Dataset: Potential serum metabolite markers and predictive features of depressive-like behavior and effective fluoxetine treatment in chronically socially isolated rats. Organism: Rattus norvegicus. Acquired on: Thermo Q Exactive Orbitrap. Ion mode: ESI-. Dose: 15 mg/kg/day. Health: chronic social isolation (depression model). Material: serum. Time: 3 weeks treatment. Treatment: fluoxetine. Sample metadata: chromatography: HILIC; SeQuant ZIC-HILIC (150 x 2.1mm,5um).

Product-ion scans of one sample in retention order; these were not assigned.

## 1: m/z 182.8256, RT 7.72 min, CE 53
73.883 4
78.919 94
80.917 100
91.976 5
107.091 5
182.826 41

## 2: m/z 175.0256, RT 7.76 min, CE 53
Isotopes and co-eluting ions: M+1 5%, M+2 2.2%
58.879 22
62.688 22
71.769 26
71.773 28
87.009 100
89.464 24
91.977 29
94.243 23
103.130 27

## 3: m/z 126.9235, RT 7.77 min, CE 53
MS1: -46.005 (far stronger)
51.123 13
53.317 15
59.540 13
71.372 15
73.844 19
76.273 16
80.917 100
82.946 31
83.445 16
91.976 24

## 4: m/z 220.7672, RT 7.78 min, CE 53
55.035 5
78.919 100
91.973 10
91.978 6
111.883 6
220.767 57

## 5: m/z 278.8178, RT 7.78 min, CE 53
54.233 49
55.495 41
57.904 44
57.922 41
62.647 40
80.917 100
139.430 50
204.272 49

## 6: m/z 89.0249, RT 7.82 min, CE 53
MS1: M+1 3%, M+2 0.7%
71.014 3
87.009 2
89.025 100

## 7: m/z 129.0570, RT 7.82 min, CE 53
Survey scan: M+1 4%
50.308 31
54.317 30
58.557 33
58.873 37
84.944 100
89.050 42
91.975 92
126.511 43

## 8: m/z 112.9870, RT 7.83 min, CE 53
56.985 8
68.996 100
80.992 10
89.880 11
91.973 15

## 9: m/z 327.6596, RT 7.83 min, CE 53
78.919 100
91.976 25
248.741 31
293.882 22
316.867 21
324.774 20

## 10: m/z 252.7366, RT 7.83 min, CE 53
59.923 4
63.077 4
78.919 29
78.926 4
80.917 100
91.973 12
91.978 10
125.943 5
129.096 5
130.149 5
252.738 31

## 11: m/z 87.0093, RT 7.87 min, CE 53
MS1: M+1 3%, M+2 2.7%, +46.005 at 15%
73.149 10
85.054 10
87.009 100

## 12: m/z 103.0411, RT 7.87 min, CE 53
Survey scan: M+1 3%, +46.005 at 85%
57.034 100
59.014 82
73.030 43
103.041 100

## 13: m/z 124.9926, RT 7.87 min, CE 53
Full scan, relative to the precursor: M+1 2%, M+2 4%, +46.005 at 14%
79.958 100
94.982 22
106.982 7
124.993 60

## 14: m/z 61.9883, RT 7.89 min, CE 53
61.988 100

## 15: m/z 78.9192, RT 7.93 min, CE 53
59.020 2
60.163 1
66.468 1
67.415 1
69.203 1
70.452 1
71.707 1
73.740 1
78.919 100

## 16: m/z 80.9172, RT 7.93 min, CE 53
55.792 2
55.896 1
80.917 100

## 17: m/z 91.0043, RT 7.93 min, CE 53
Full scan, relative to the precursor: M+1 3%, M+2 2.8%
67.845 96
69.066 100
74.140 95
83.027 87

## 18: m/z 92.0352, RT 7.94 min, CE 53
74.024 13
87.870 9
92.035 100

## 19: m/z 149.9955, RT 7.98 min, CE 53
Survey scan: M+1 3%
53.390 58
55.752 59
68.106 63
71.630 58
125.741 70
131.366 75
149.996 100

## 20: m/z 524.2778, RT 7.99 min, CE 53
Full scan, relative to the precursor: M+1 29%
59.806 8
62.912 8
68.571 8
71.662 9
72.772 8
78.959 100
81.476 8
119.348 9
137.269 9
173.566 8
271.471 10
524.278 82

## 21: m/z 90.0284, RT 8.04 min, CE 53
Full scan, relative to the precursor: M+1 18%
69.013 2
72.017 3
77.038 2
88.013 3
90.028 100

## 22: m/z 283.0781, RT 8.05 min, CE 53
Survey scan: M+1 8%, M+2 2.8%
55.912 13
61.988 100
69.946 16
91.975 23
108.022 61
126.882 17
151.027 50

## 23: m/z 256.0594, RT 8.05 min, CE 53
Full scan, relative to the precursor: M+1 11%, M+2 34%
56.565 84
65.196 76
71.716 69
72.535 75
78.153 76
91.974 100
112.745 90
148.977 76
194.515 94
203.349 77

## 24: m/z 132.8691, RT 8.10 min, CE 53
71.014 50
72.993 11
91.976 11
115.005 60
132.869 100

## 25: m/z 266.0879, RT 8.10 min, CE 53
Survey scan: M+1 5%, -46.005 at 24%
91.976 100
101.004 30
225.126 36
234.046 35

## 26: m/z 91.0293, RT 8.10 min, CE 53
51.243 12
55.236 14
55.580 14
64.920 13
81.313 14
82.850 15
86.567 15
91.029 100

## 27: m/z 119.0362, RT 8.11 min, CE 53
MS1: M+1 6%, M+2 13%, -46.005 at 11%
59.014 24
72.993 60
75.009 39
81.928 19
91.973 39
119.036 100

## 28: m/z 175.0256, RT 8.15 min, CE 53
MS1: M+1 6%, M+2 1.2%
87.009 100
89.310 8
97.950 9

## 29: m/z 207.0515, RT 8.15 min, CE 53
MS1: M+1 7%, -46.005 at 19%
50.052 13
87.009 100
91.976 38
92.914 17

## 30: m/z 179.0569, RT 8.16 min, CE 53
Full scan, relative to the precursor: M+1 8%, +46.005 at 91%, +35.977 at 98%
57.976 100
59.014 34
69.971 28
78.919 30
80.918 27
114.937 40
